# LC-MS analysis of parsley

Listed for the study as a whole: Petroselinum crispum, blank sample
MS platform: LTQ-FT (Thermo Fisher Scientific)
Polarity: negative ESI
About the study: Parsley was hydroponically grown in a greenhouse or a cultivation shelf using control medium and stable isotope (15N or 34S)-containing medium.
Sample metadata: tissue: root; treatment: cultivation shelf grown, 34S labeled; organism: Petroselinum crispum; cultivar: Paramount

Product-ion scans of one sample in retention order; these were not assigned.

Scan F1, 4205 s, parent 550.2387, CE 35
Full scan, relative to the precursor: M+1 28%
[255.1283, 0.425]; [256.1907, 0.693]; [290.1003, 0.542]; [291.1087, 0.715]; [292.0417, 0.529]; [308.1345, 0.810]; [309.1363, 1.000]; [310.2048, 0.773]; [508.1419, 0.521]; [516.3803, 0.740]

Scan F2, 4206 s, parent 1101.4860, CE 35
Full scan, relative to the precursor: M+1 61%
[344.3611, 0.269]; [583.2218, 0.260]; [641.0009, 0.243]; [733.9438, 0.244]; [781.2057, 0.606]; [907.5770, 0.708]; [939.4011, 0.306]; [953.2303, 0.251]; [1004.7407, 0.200]; [1085.1934, 1.000]

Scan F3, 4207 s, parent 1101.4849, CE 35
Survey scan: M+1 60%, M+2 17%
[550.4383, 0.273]; [805.3159, 0.296]; [842.5537, 0.356]; [859.5641, 0.577]; [888.6058, 0.323]; [893.2891, 0.305]; [904.3351, 0.391]; [1058.5677, 0.379]; [1072.4902, 0.348]; [1084.1273, 1.000]

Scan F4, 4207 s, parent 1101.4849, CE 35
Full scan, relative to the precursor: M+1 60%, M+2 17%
[501.3563, 0.389]; [503.5758, 0.530]; [758.3496, 0.553]; [773.2572, 1.000]; [859.3329, 0.363]; [876.5710, 0.606]; [889.0446, 0.379]; [926.4282, 0.336]; [1058.9642, 0.828]; [1085.3561, 0.702]

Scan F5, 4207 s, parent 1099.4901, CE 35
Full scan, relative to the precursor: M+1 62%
[671.5159, 1.000]

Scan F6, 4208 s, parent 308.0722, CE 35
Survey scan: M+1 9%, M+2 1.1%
[127.9328, 0.076]; [143.0388, 0.104]; [161.9682, 0.106]; [178.9630, 0.166]; [210.1919, 0.038]; [254.0721, 0.800]; [272.0778, 1.000]; [290.1162, 0.617]

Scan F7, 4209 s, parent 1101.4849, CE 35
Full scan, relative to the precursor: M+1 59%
[427.4159, 0.380]; [532.1770, 0.238]; [597.4767, 0.395]; [699.2175, 0.489]; [811.6387, 0.464]; [843.2993, 0.957]; [961.0542, 0.586]; [965.4597, 0.497]; [1073.3872, 0.989]; [1085.2198, 1.000]

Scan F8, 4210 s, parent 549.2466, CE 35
[288.2404, 0.218]; [289.3071, 0.286]; [294.2731, 0.562]; [349.0479, 0.644]; [388.8701, 0.839]; [492.3090, 0.271]; [505.1877, 0.207]; [515.1617, 0.347]; [532.2629, 1.000]

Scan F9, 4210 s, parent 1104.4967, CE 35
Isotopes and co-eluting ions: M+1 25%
[369.1955, 0.592]; [521.6580, 0.143]; [536.3987, 0.476]; [898.3568, 0.117]; [1042.5754, 0.706]; [1086.6627, 1.000]

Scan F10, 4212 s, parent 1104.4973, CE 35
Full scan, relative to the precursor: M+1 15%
[309.0338, 0.180]; [746.5762, 0.272]; [784.1323, 0.207]; [862.7958, 0.135]; [878.6301, 0.189]; [922.4792, 0.207]; [1074.5271, 0.237]; [1085.7784, 1.000]; [1086.4548, 0.343]

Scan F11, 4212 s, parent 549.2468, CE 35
[236.8651, 0.186]; [289.1044, 0.132]; [463.4185, 1.000]; [505.5996, 0.141]

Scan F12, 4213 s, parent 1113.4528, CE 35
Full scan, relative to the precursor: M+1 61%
[603.5994, 0.293]; [787.7980, 0.212]; [1039.6691, 0.734]; [1093.9539, 1.000]

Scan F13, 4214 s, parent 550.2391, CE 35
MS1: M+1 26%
[179.1643, 0.057]; [210.1527, 0.054]; [254.0656, 0.430]; [272.2088, 0.096]; [290.1547, 0.514]; [308.1157, 1.000]; [342.0143, 0.116]; [470.4532, 0.095]; [506.3679, 0.173]; [514.3892, 0.110]

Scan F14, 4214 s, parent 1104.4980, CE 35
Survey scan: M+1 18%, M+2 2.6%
[551.9823, 0.656]; [553.2721, 0.581]; [652.4368, 0.249]; [715.7314, 0.154]; [728.3132, 0.634]; [910.3488, 0.866]; [966.4375, 0.360]; [968.3002, 0.172]; [1060.7458, 1.000]; [1074.9844, 0.953]

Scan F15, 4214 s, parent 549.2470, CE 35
[192.9599, 0.865]; [253.8139, 0.264]; [306.1284, 0.576]; [307.2889, 1.000]; [497.3762, 0.286]

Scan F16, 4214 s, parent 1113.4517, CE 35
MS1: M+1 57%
[454.1915, 0.393]; [618.3141, 0.316]; [822.0897, 0.410]; [827.4515, 0.206]; [901.5934, 0.377]; [913.3085, 1.000]; [1077.7689, 0.220]; [1094.3110, 0.254]

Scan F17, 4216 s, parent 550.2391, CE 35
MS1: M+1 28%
[254.0606, 0.465]; [272.0389, 0.088]; [290.1354, 0.612]; [308.0771, 1.000]; [342.1276, 0.121]; [470.2812, 0.110]; [496.3745, 0.077]; [506.2324, 0.179]; [514.3229, 0.134]; [532.3940, 0.079]

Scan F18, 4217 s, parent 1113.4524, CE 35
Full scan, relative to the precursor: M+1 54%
[693.5536, 0.725]; [742.5414, 1.000]; [837.5481, 0.726]

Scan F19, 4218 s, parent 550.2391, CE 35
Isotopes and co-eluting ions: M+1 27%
[179.0894, 0.063]; [254.1402, 0.375]; [272.2070, 0.068]; [290.0399, 0.537]; [308.1136, 1.000]; [342.0785, 0.105]; [454.3035, 0.075]; [506.3325, 0.106]; [514.3710, 0.123]; [532.3035, 0.066]

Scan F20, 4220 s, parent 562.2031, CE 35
[392.1755, 0.120]; [438.3735, 0.065]; [443.2623, 0.051]; [464.3418, 0.067]; [474.3181, 0.050]; [482.3658, 0.342]; [500.2598, 0.210]; [518.2940, 0.562]; [526.3582, 0.063]; [544.2697, 1.000]

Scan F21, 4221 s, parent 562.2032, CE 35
[374.3338, 0.057]; [392.2227, 0.110]; [438.3568, 0.145]; [443.1174, 0.058]; [482.2349, 0.264]; [500.3739, 0.191]; [508.3491, 0.057]; [518.2895, 0.429]; [526.2971, 0.061]; [544.2733, 1.000]

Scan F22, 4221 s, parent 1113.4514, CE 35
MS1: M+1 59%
[854.3925, 1.000]; [1070.6312, 0.590]; [1096.5892, 0.469]

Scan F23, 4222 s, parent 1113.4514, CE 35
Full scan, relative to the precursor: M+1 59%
[375.4523, 0.149]; [401.4154, 1.000]; [565.4584, 0.432]; [644.0017, 0.196]; [663.2010, 0.196]; [690.6089, 0.291]; [953.4614, 0.507]; [1035.5970, 0.121]; [1070.0129, 0.140]; [1071.4020, 0.964]

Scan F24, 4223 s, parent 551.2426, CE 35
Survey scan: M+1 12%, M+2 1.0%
[254.1000, 0.426]; [255.1288, 0.375]; [290.1422, 0.571]; [291.0702, 0.312]; [308.1522, 1.000]; [309.2225, 0.504]; [471.2683, 0.237]; [497.3256, 0.161]; [507.3658, 0.365]; [515.3340, 0.278]

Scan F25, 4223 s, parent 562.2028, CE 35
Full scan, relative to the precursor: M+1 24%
[392.2576, 0.093]; [438.4226, 0.064]; [443.1494, 0.043]; [464.2559, 0.043]; [482.3255, 0.266]; [500.3248, 0.232]; [508.4291, 0.043]; [518.2545, 0.497]; [526.2394, 0.061]; [544.3109, 1.000]

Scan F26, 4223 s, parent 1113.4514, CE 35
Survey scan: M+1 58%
[800.3717, 0.281]; [962.3403, 0.194]; [978.4609, 0.181]; [985.2964, 0.157]; [1009.8477, 1.000]; [1069.2841, 0.440]; [1069.9261, 0.280]; [1095.5079, 0.194]

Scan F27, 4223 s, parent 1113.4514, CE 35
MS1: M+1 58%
[520.9906, 1.000]; [605.3522, 0.186]; [780.4500, 0.203]; [828.2917, 0.372]; [929.4055, 0.177]; [976.3184, 0.251]; [977.5961, 0.839]; [1010.3506, 0.573]; [1053.8062, 0.111]

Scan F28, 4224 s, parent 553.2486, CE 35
[254.0335, 0.435]; [255.1888, 0.476]; [291.1019, 0.591]; [293.1221, 0.496]; [308.1021, 0.781]; [309.1906, 0.467]; [310.2347, 1.000]; [473.2994, 0.438]; [509.2010, 0.505]; [517.3030, 0.978]

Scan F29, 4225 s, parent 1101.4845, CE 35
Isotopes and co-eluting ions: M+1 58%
[783.4768, 0.348]; [887.2415, 1.000]; [958.9810, 0.237]; [1071.2113, 0.389]; [1083.3397, 0.230]

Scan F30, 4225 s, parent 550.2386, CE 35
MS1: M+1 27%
[254.0692, 0.340]; [255.0264, 0.259]; [290.1258, 0.545]; [291.1852, 0.248]; [308.1274, 1.000]; [309.1743, 0.697]; [471.5098, 0.142]; [497.5360, 0.198]; [515.4246, 0.470]; [533.3052, 0.189]

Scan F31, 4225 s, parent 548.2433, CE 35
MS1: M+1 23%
[288.1797, 0.152]; [450.3382, 1.000]

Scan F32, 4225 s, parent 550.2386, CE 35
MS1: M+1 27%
[254.1181, 0.335]; [255.1705, 0.339]; [290.0968, 0.366]; [291.1149, 0.390]; [292.0815, 0.341]; [308.1655, 0.521]; [309.1506, 1.000]; [310.1248, 0.396]; [508.3940, 0.564]; [516.1886, 0.521]

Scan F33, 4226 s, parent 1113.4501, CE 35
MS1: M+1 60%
[389.3520, 0.113]; [593.1928, 0.770]; [653.7289, 1.000]; [794.1383, 0.690]; [850.6387, 0.480]; [872.3896, 0.271]; [1070.3688, 0.669]; [1095.8928, 0.134]; [1096.6475, 0.328]

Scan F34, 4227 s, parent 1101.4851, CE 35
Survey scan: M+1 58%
[353.2447, 0.205]; [697.2244, 0.174]; [741.2805, 0.329]; [845.8427, 0.145]; [887.3500, 1.000]; [919.1853, 0.305]; [921.2604, 0.314]; [1071.6031, 0.219]; [1083.0208, 0.100]; [1083.6558, 0.126]

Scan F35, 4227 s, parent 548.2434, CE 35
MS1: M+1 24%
[179.1369, 1.000]; [254.0706, 0.416]

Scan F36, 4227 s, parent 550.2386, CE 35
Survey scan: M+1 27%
[254.1010, 0.532]; [255.0731, 0.453]; [290.1081, 0.793]; [291.1516, 0.623]; [308.1588, 0.954]; [309.1340, 1.000]; [310.1561, 0.748]; [472.3772, 0.472]; [508.3186, 0.466]; [516.3301, 0.864]

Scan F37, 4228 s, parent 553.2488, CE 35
[254.0860, 0.304]; [255.0761, 0.364]; [289.9905, 0.293]; [292.1592, 0.493]; [293.1698, 0.304]; [309.2076, 0.848]; [310.1999, 1.000]; [311.1434, 0.431]; [499.3297, 0.329]; [517.3472, 0.300]

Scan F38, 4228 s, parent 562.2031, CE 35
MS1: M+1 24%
[269.1362, 0.839]; [431.3377, 0.138]; [445.3774, 0.140]; [483.3888, 0.406]; [501.4077, 0.152]; [518.4866, 0.127]; [519.3622, 0.506]; [527.3045, 0.141]; [544.6325, 0.330]; [545.3740, 1.000]

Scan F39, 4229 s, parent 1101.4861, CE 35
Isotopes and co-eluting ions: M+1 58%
[389.4260, 0.469]; [495.1282, 0.239]; [513.5536, 0.398]; [726.2101, 0.501]; [727.5410, 0.154]; [799.3997, 1.000]; [815.2416, 0.212]; [872.9763, 0.226]; [1065.5953, 0.317]; [1071.1783, 0.437]

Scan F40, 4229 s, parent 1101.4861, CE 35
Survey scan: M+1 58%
[599.8324, 0.144]; [712.3554, 0.229]; [805.3783, 0.196]; [859.9860, 0.187]; [888.2681, 1.000]; [905.3694, 0.496]; [1020.4707, 0.311]; [1057.5552, 0.120]; [1072.3854, 0.281]; [1084.2290, 0.912]

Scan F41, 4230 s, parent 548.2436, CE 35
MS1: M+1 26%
[314.3765, 1.000]; [533.4079, 0.670]

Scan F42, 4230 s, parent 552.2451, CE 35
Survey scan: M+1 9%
[254.2683, 0.436]; [255.1082, 0.394]; [290.1126, 0.529]; [291.3342, 0.500]; [308.1049, 0.941]; [309.1580, 0.717]; [310.1921, 0.863]; [498.2980, 0.406]; [508.3455, 0.494]; [516.3654, 1.000]

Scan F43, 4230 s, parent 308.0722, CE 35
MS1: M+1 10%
[127.9492, 0.082]; [143.0559, 0.073]; [161.9326, 0.102]; [179.0234, 0.169]; [210.1490, 0.057]; [254.1391, 0.861]; [272.1919, 1.000]; [290.0440, 0.575]

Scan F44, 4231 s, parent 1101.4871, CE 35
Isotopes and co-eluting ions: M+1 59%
[377.0871, 0.295]; [699.7198, 1.000]; [770.8312, 0.294]; [888.4310, 0.748]; [906.2859, 0.272]; [939.0385, 0.435]; [980.3135, 0.329]; [1005.7980, 0.856]; [1065.6350, 0.408]; [1084.0381, 0.943]

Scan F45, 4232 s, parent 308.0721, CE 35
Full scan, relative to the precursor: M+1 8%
[127.9513, 0.091]; [143.0551, 0.092]; [162.0663, 0.100]; [178.9831, 0.184]; [210.1241, 0.058]; [254.1559, 0.895]; [272.0856, 1.000]; [290.0481, 0.624]

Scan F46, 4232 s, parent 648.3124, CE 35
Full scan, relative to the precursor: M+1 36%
[210.1799, 0.038]; [254.1250, 0.211]; [272.0731, 1.000]; [308.1683, 0.058]; [375.3715, 0.227]

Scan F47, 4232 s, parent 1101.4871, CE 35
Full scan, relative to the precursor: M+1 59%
[685.4034, 0.287]; [727.4499, 0.347]; [806.4266, 0.431]; [889.4918, 0.278]; [907.3092, 0.416]; [909.6235, 0.427]; [951.2980, 0.375]; [985.3781, 0.423]; [1055.4385, 0.710]; [1085.3990, 1.000]

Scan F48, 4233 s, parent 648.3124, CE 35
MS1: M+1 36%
[210.1078, 0.034]; [254.1157, 0.198]; [255.2020, 0.034]; [272.1272, 1.000]; [273.1058, 0.176]; [308.1850, 0.057]; [375.3475, 0.198]; [376.3885, 0.101]; [605.3245, 0.020]

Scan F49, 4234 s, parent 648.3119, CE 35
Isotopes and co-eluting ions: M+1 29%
[210.0438, 0.030]; [254.0708, 0.215]; [272.1123, 1.000]; [308.1588, 0.042]; [375.4050, 0.240]

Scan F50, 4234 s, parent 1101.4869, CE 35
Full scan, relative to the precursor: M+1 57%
[369.9917, 0.339]; [568.1548, 0.463]; [693.2259, 0.163]; [808.5309, 0.205]; [888.3253, 1.000]; [924.6677, 0.206]; [1004.4951, 0.202]; [1058.2930, 0.163]; [1072.2837, 0.189]; [1084.4226, 0.907]

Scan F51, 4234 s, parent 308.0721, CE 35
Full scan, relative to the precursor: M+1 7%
[127.9817, 0.096]; [142.9227, 0.088]; [162.0363, 0.106]; [179.0612, 0.193]; [197.0842, 0.027]; [210.0817, 0.050]; [254.0384, 0.938]; [272.0885, 1.000]; [290.1270, 0.684]

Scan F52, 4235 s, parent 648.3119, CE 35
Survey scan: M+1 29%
[210.1955, 0.034]; [254.0788, 0.149]; [255.1073, 0.061]; [272.1255, 1.000]; [273.0573, 0.225]; [308.1998, 0.041]; [375.3220, 0.194]; [376.3212, 0.132]

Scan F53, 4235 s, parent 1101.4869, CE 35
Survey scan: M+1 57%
[519.4536, 0.237]; [783.3562, 0.266]; [877.2867, 0.282]; [907.5186, 0.339]; [937.0812, 0.355]; [965.4144, 1.000]; [980.3010, 0.427]; [1037.0178, 0.316]; [1073.4712, 0.609]; [1085.8531, 0.635]

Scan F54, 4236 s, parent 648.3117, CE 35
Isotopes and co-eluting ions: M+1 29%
[210.1445, 0.026]; [254.1264, 0.254]; [272.0872, 1.000]; [308.1433, 0.080]; [375.2661, 0.220]

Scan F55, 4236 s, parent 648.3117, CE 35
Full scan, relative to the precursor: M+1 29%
[210.1921, 0.061]; [254.1158, 0.234]; [255.1226, 0.046]; [272.0776, 1.000]; [273.0698, 0.300]; [308.0264, 0.045]; [375.3124, 0.149]; [376.4171, 0.091]; [605.2291, 0.032]

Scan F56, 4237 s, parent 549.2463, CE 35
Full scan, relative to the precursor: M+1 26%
[178.9588, 0.172]; [401.3412, 0.349]; [409.0306, 0.250]; [454.4601, 0.259]; [505.1309, 0.307]; [519.5811, 0.646]; [531.1481, 1.000]

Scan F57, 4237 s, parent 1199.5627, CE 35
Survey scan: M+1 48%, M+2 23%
[902.7010, 0.433]; [995.6122, 0.088]; [1060.5474, 0.129]; [1156.6934, 0.377]; [1163.4086, 0.312]; [1181.8733, 1.000]

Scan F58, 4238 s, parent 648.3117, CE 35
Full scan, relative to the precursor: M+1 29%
[254.1172, 0.234]; [255.1544, 0.127]; [256.0360, 0.152]; [272.2614, 1.000]; [273.1985, 0.644]; [274.2129, 0.642]; [376.2775, 0.132]; [377.2993, 0.177]; [606.2796, 0.133]; [632.1950, 0.152]

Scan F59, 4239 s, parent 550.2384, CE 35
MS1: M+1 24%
[179.0760, 0.085]; [254.0574, 0.467]; [272.0719, 0.074]; [290.1487, 0.599]; [308.1183, 1.000]; [342.0576, 0.074]; [470.3322, 0.106]; [506.3470, 0.168]; [514.2947, 0.168]; [532.2618, 0.077]

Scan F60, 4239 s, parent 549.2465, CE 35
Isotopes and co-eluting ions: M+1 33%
[283.1243, 0.120]; [529.4682, 0.778]; [530.4483, 0.519]; [531.6255, 0.244]; [534.9288, 1.000]

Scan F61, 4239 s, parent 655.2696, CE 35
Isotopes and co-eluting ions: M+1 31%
[233.0077, 0.067]; [269.2650, 0.071]; [290.0916, 0.105]; [305.1510, 0.074]; [323.0985, 0.078]; [359.1989, 0.092]; [395.2574, 0.093]; [413.1465, 1.000]; [619.1987, 0.051]; [637.2089, 0.057]

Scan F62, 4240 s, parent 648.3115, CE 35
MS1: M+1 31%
[254.0865, 0.231]; [272.0599, 1.000]; [273.1666, 0.747]; [274.2347, 0.502]; [349.3638, 0.090]; [375.2983, 0.097]; [377.3381, 0.122]; [565.1582, 0.135]; [606.3229, 0.083]; [633.1069, 0.087]

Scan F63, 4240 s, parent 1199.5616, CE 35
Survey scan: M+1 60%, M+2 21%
[890.2585, 1.000]; [1001.0422, 0.721]; [1041.0574, 0.374]; [1115.0702, 0.158]; [1155.2947, 0.286]; [1169.4087, 0.351]; [1181.0881, 0.156]; [1181.8812, 0.300]; [1189.0028, 0.175]

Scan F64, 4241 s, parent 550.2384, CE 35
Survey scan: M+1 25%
[254.1548, 0.394]; [272.1851, 0.089]; [290.0437, 0.503]; [308.1046, 1.000]; [342.1650, 0.080]; [470.4117, 0.067]; [496.3231, 0.077]; [506.3048, 0.120]; [514.3854, 0.123]; [532.3738, 0.079]

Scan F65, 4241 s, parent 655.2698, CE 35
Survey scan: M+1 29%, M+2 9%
[251.1053, 0.161]; [269.0957, 0.087]; [290.1085, 0.054]; [323.1691, 0.145]; [359.2355, 0.229]; [395.2390, 0.148]; [413.2346, 1.000]; [565.0481, 0.070]; [619.2818, 0.107]; [637.6497, 0.068]

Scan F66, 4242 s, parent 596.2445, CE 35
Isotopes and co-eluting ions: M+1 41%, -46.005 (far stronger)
[516.3766, 0.148]; [520.3854, 0.080]; [552.2852, 1.000]

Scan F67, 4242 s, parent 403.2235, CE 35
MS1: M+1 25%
[153.1121, 0.027]; [205.2087, 0.035]; [231.1040, 0.022]; [257.2822, 0.025]; [274.2069, 0.044]; [341.2480, 0.044]; [359.2915, 1.000]

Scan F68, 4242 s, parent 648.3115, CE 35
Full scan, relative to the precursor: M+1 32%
[254.2193, 0.304]; [272.0737, 1.000]; [273.0615, 1.000]; [274.1264, 0.418]; [375.4202, 0.288]; [376.3055, 0.260]; [377.1630, 0.191]; [604.4239, 0.290]; [606.2006, 0.408]; [632.3115, 0.167]

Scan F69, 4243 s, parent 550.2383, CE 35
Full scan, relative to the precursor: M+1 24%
[254.0656, 0.500]; [272.1871, 0.095]; [290.1360, 0.603]; [308.1654, 1.000]; [454.3020, 0.104]; [470.3679, 0.098]; [496.2964, 0.177]; [506.3161, 0.205]; [514.2719, 0.191]; [532.3162, 0.194]

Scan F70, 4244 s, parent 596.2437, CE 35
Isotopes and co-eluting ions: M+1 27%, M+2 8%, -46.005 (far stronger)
[516.3398, 0.161]; [520.4074, 0.068]; [552.2966, 1.000]

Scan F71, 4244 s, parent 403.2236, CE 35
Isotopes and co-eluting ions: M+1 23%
[152.9736, 0.029]; [205.1611, 0.043]; [231.1770, 0.029]; [257.2336, 0.029]; [274.2481, 0.025]; [276.2993, 0.060]; [357.2436, 0.028]; [359.2980, 1.000]

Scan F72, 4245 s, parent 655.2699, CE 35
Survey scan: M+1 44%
[251.0564, 0.202]; [269.0348, 0.128]; [290.2384, 0.133]; [305.0237, 0.278]; [359.2448, 0.199]; [377.1519, 0.193]; [395.1933, 0.255]; [413.2679, 1.000]; [517.2535, 0.131]; [611.3915, 0.131]

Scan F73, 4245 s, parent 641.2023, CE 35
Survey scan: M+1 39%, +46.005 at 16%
[313.1876, 0.066]; [503.2157, 1.000]; [505.1619, 0.025]; [545.4161, 0.027]; [623.3757, 0.023]

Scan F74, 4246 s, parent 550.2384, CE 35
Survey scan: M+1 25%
[254.0450, 0.393]; [255.1589, 0.292]; [290.0808, 0.553]; [291.1570, 0.302]; [308.1198, 1.000]; [309.1979, 0.578]; [496.3703, 0.296]; [497.4053, 0.319]; [514.3576, 0.235]; [515.3387, 0.225]

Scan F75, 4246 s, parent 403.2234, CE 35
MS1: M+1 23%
[153.0543, 0.023]; [205.1266, 0.032]; [231.2175, 0.035]; [257.1081, 0.027]; [274.2859, 0.033]; [276.3054, 0.054]; [341.3885, 0.029]; [357.2926, 0.021]; [359.3291, 1.000]

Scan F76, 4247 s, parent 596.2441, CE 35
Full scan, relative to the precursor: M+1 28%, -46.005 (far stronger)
[516.4022, 0.160]; [520.3094, 0.064]; [552.2662, 1.000]

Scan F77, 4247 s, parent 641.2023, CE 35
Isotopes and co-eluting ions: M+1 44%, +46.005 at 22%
[313.2302, 0.073]; [485.3195, 0.028]; [503.2567, 1.000]; [505.1716, 0.056]; [521.2134, 0.022]; [623.3082, 0.024]

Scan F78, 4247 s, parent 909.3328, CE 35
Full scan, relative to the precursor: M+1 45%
[683.3527, 0.023]; [713.4083, 1.000]; [767.3595, 0.077]; [861.4405, 0.110]; [891.2890, 0.052]

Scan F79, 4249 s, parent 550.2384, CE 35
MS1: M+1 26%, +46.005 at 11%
[254.0948, 0.520]; [255.1664, 0.339]; [290.1001, 0.446]; [308.0822, 1.000]; [309.1820, 0.694]; [496.2652, 0.394]; [497.3264, 0.773]; [514.5451, 0.506]; [515.3503, 0.613]; [533.3821, 0.410]

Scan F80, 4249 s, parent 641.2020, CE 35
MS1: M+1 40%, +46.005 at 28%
[313.1975, 0.074]; [503.2021, 1.000]; [504.9890, 0.023]

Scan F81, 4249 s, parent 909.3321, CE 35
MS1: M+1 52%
[713.3182, 1.000]; [767.2707, 0.086]; [861.4839, 0.067]; [891.4291, 0.031]

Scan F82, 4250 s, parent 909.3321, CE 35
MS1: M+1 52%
[712.1227, 0.024]; [713.3746, 0.946]; [714.3889, 1.000]; [767.3834, 0.079]; [768.3572, 0.124]; [861.4288, 0.050]; [862.4421, 0.106]; [891.3380, 0.033]; [892.2894, 0.053]

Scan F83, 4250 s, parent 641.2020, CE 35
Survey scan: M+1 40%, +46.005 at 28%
[310.9787, 0.022]; [313.1861, 0.051]; [314.1761, 0.052]; [503.2899, 0.495]; [504.2254, 1.000]; [505.0826, 0.021]; [505.9409, 0.025]; [522.2583, 0.032]; [544.9844, 0.028]; [624.4644, 0.057]

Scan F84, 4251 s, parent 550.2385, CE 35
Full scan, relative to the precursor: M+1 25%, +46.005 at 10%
[254.1349, 0.473]; [290.1358, 0.359]; [291.0737, 0.418]; [308.0907, 1.000]; [309.1001, 0.713]; [371.3793, 0.314]; [496.2521, 0.448]; [497.3439, 0.883]; [515.4113, 0.834]; [533.2718, 0.367]

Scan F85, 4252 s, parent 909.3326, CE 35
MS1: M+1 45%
[713.3962, 1.000]; [767.2628, 0.080]; [861.4067, 0.084]; [891.2133, 0.042]

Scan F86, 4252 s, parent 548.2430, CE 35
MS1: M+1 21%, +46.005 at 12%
[305.8752, 0.375]; [348.2201, 0.313]; [395.4738, 0.219]; [439.1248, 0.337]; [452.3735, 0.237]; [460.1989, 0.552]; [496.2271, 0.774]; [504.1130, 0.384]; [514.4586, 1.000]; [530.2541, 0.504]

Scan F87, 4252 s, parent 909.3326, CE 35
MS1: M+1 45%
[713.3278, 0.785]; [714.3617, 1.000]; [767.2717, 0.055]; [768.3923, 0.086]; [861.5646, 0.035]; [862.4067, 0.106]; [874.4562, 0.024]; [891.3571, 0.046]; [892.2611, 0.032]

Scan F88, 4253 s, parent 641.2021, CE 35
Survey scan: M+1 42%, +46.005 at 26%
[313.3586, 0.038]; [503.2580, 0.438]; [504.2693, 1.000]; [521.5220, 0.037]; [522.3732, 0.047]; [624.3924, 0.020]

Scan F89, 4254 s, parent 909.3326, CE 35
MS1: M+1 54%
[713.3715, 0.781]; [714.4180, 1.000]; [767.3095, 0.061]; [768.4008, 0.072]; [861.2808, 0.034]; [862.4262, 0.093]; [891.2025, 0.040]; [892.2858, 0.067]

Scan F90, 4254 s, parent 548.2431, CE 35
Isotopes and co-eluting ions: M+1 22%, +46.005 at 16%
[193.1449, 0.117]; [306.2685, 0.063]; [370.3921, 0.659]; [452.3797, 0.309]; [470.3176, 0.137]; [489.4807, 0.057]; [496.3881, 1.000]; [504.3781, 0.110]; [514.2758, 0.706]; [530.3754, 0.274]

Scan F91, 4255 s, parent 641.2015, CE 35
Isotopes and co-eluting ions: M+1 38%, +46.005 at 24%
[313.2072, 0.030]; [314.2200, 0.020]; [503.2477, 0.415]; [504.2926, 1.000]; [506.0474, 0.023]; [522.2596, 0.051]; [545.3703, 0.027]; [624.3497, 0.050]

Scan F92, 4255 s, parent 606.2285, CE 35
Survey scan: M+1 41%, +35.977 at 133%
[269.1255, 0.084]; [400.3402, 0.121]; [451.3693, 0.105]; [464.3495, 0.056]; [482.3331, 0.072]; [508.4070, 0.145]; [526.3155, 0.429]; [544.1926, 0.073]; [562.2689, 1.000]; [588.2818, 0.518]

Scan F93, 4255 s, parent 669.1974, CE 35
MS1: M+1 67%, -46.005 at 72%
[328.3013, 0.448]; [367.0858, 0.680]; [513.8054, 0.392]; [523.4767, 0.400]; [546.3698, 0.348]; [573.1290, 0.309]; [623.3336, 1.000]; [625.2142, 0.622]; [641.2061, 0.744]; [651.3421, 0.818]

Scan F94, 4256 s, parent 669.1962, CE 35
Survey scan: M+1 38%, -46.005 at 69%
[287.2256, 0.344]; [295.1181, 0.223]; [505.3501, 0.232]; [606.4942, 0.372]; [608.5212, 0.270]; [623.2148, 0.793]; [633.1445, 0.401]; [634.2677, 0.287]; [651.5206, 1.000]; [653.9151, 0.399]

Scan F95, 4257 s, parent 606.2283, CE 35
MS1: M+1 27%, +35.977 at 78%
[400.2665, 0.105]; [407.3447, 0.063]; [451.2928, 0.075]; [482.5031, 0.082]; [508.3232, 0.125]; [526.3848, 0.466]; [561.5558, 0.091]; [562.2893, 1.000]; [570.3254, 0.067]; [588.2971, 0.436]

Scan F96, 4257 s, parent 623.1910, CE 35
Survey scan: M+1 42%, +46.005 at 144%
[339.2249, 0.135]; [365.1927, 0.909]; [383.1045, 0.082]; [459.2720, 0.058]; [503.1602, 1.000]

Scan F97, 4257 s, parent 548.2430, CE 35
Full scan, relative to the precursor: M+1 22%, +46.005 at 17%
[288.0649, 0.146]; [370.3305, 0.441]; [386.4013, 0.502]; [427.4069, 0.150]; [452.3450, 0.296]; [496.2601, 0.907]; [504.1636, 0.360]; [514.2278, 1.000]; [520.6074, 0.330]; [530.3240, 0.183]

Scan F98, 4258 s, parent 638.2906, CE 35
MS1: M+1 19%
[216.1699, 0.110]; [324.1624, 0.146]; [342.2440, 0.248]; [360.3007, 0.097]; [378.2516, 0.846]; [396.1971, 1.000]; [430.2961, 0.070]; [594.3034, 0.137]; [602.3981, 0.052]; [620.4959, 0.180]

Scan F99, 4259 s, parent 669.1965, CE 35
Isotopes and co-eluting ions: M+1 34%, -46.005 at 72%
[232.8185, 0.181]; [272.1928, 0.159]; [285.0384, 0.154]; [362.0893, 0.093]; [517.2949, 0.128]; [587.2957, 0.096]; [623.1750, 1.000]; [625.3627, 0.266]; [633.3198, 0.165]; [651.2646, 0.585]

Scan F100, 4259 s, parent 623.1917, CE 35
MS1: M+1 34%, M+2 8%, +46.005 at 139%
[339.2258, 0.118]; [365.2153, 0.975]; [383.0936, 0.094]; [459.2214, 0.079]; [503.1369, 1.000]
